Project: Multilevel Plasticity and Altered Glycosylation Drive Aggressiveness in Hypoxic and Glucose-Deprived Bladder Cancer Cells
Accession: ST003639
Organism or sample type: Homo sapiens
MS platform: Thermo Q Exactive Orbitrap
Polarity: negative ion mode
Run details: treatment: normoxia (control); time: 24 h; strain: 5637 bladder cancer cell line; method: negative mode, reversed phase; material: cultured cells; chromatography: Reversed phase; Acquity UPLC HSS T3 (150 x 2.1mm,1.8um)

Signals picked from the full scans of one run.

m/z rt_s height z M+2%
253.076 192 1.4e5 - -
178.986 192 1.1e5 - -
193.050 192 1.1e5 - -
352.871 192 9.5e4 - -
307.938 192 7.8e4 - -
161.933 192 7.6e4 - -
316.815 192 7.1e4 - -
183.102 193 1.3e5 - -
173.118 195 5.9e5 - -
167.973 195 3.7e5 - -
242.041 195 3.5e5 - -
318.799 195 1.3e5 - -
187.869 195 7.3e4 - -
362.876 195 6.9e4 - -
412.839 195 6.8e4 - -
337.893 195 6.5e4 - -
172.142 195 6.4e4 - -
387.843 195 6.1e4 - -
329.192 196 2.9e5 - -
123.946 196 2.3e5 - -
269.937 196 1.3e5 - -
356.893 196 9.5e4 - -
310.932 196 8.4e4 - -
240.830 196 6.9e4 - -
197.082 197 8.0e4 - -
174.943 197 6.9e4 - -
308.935 197 6.5e4 - -
144.909 197 5.5e4 - -
280.942 199 4.2e5 - -
199.098 199 1.0e5 - -
225.909 199 9.4e4 - -
179.042 199 7.0e4 - -
187.869 199 6.9e4 - -
174.949 199 5.7e4 - -
155.107 200 1.8e5 - -
214.891 200 1.1e5 - -
193.911 200 5.7e4 - -
283.876 200 5.5e4 - -
249.023 201 3.5e5 - -
249.033 201 2.0e5 - -
245.104 201 2.0e5 - -
258.172 201 1.7e5 - -
368.844 201 9.4e4 - -
208.098 201 8.4e4 - -
317.034 201 7.3e4 - -
255.823 201 6.3e4 - -
178.924 201 6.1e4 - -
227.093 203 3.2e5 - -
105.935 203 2.2e5 - -
181.054 203 1.3e5 - -
321.899 203 9.8e4 - -
190.935 203 9.0e4 - -
148.942 203 8.8e4 - -
159.066 203 8.3e4 - -
171.871 203 8.2e4 - -
299.836 203 8.2e4 - -
178.920 203 7.3e4 - -
245.012 204 2.4e5 - -
275.046 204 1.8e5 - -
155.071 204 1.1e5 - -
257.104 204 1.0e5 - -
233.062 204 1.0e5 - -
212.958 204 7.8e4 - -
250.988 205 2.2e5 - -
266.961 205 1.8e5 - -
255.010 205 1.1e5 - -
178.971 205 1.1e5 - -
169.907 205 7.3e4 - -
314.819 206 2.2e5 - -
189.113 206 8.3e4 - -
309.868 206 7.3e4 - -
178.969 208 1.1e5 - -
178.990 208 8.5e4 - -
174.968 208 8.4e4 - -
171.020 208 8.3e4 - -
252.947 209 5.8e5 - -
180.913 209 1.3e5 - -
280.999 209 1.2e5 - -
214.891 209 9.4e4 - -
199.899 209 7.6e4 - -
198.908 209 6.8e4 - -
187.013 209 6.2e4 - -
380.867 210 3.0e5 - -
284.919 210 1.4e5 - -
396.839 210 1.4e5 - -
235.961 210 1.2e5 - -
242.917 210 1.1e5 - -
296.971 210 8.7e4 - -
80.974 210 8.3e4 - -
333.793 210 8.2e4 - -
218.931 210 7.9e4 - -
187.869 210 7.0e4 - -
151.040 212 4.2e5 - -
278.903 212 3.7e5 - -
150.946 212 1.6e5 - -
182.979 212 1.6e5 - -
305.910 212 8.7e4 - -
176.969 212 7.6e4 - -
360.841 212 7.5e4 - -
316.870 212 7.3e4 - -
336.860 213 3.9e5 - -
348.941 213 1.2e5 - -
317.881 213 9.6e4 - -
177.966 213 8.6e4 - -
174.943 213 8.3e4 - -
518.833 213 7.2e4 - -
178.920 213 7.0e4 - -
227.974 214 2.6e5 - -
358.225 214 1.5e5 - -
210.984 214 1.0e5 - -
264.964 214 7.9e4 - -
165.939 214 7.8e4 - -
159.066 214 7.2e4 - -
166.993 216 5.2e5 - -
348.975 216 4.2e5 - -
270.964 216 3.7e5 - -
218.965 216 3.3e5 - -
173.118 216 2.8e5 - -
238.958 216 1.6e5 - -
312.948 216 1.6e5 - -
220.962 216 1.2e5 - -
328.920 216 1.2e5 - -
250.977 216 9.5e4 - -
297.932 216 8.7e4 - -
538.748 216 7.7e4 - -
326.905 216 7.7e4 - -
144.110 216 7.3e4 - -
335.881 216 6.2e4 - -
298.959 217 2.5e5 - -
321.890 217 1.9e5 - -
147.938 217 1.9e5 - -
282.914 217 1.6e5 - -
312.914 217 1.2e5 - -
328.886 217 1.1e5 - -
272.960 217 9.7e4 - -
192.950 217 7.3e4 - -
267.899 218 2.1e5 - -
290.862 218 1.0e5 - -
159.982 218 8.0e4 - -
195.939 218 6.5e4 - -
193.050 219 3.0e5 - -
79.956 219 1.4e5 - -
272.884 219 1.4e5 - -
163.040 219 1.2e5 - -
253.076 219 1.1e5 - -
332.796 219 6.7e4 - -
143.901 221 2.9e5 - -
150.001 221 2.5e5 - -
264.874 221 9.7e4 - -
178.991 221 8.8e4 - -
174.969 221 8.3e4 - -
259.028 222 2.2e5 - -
289.061 222 1.3e5 - -
235.065 222 1.2e5 - -
180.989 222 1.0e5 - -
247.077 222 8.7e4 - -
185.082 223 2.8e5 - -
317.034 223 1.7e5 - -
196.984 223 1.1e5 - -
293.065 223 8.9e4 - -
175.951 223 8.3e4 - -
270.913 223 8.0e4 - -
244.986 225 2.3e5 - -
178.969 225 1.1e5 - -
294.880 225 8.2e4 - -
214.862 225 7.6e4 - -
300.833 226 1.8e5 - -
301.062 226 8.7e4 - -
184.934 226 8.5e4 - -
144.909 226 6.9e4 - -
276.898 227 1.0e5 - -
137.909 227 9.8e4 - -
267.849 227 7.3e4 - -
281.856 227 6.8e4 - -
396.790 229 1.2e5 - -
103.039 229 5.9e4 - -
187.134 230 2.5e5 - -
252.995 230 2.1e5 - -
272.188 230 2.1e5 - -
195.939 230 7.1e4 - -
308.935 230 7.0e4 - -
424.785 230 6.8e4 - -
172.142 230 6.6e4 - -
258.917 231 4.4e5 - -
178.969 231 1.1e5 - -
321.874 231 9.1e4 - -
124.885 231 9.0e4 - -
194.990 231 8.4e4 - -
189.870 231 6.8e4 - -
324.792 231 6.4e4 - -
310.903 231 6.0e4 - -
300.891 233 3.8e5 - -
526.167 233 3.6e5 - -
259.119 233 3.5e5 - -
226.862 233 8.0e4 - -
418.896 233 7.5e4 - -
412.839 233 7.2e4 - -
310.932 233 6.5e4 - -
239.093 234 6.1e5 - -
326.831 234 1.9e5 - -
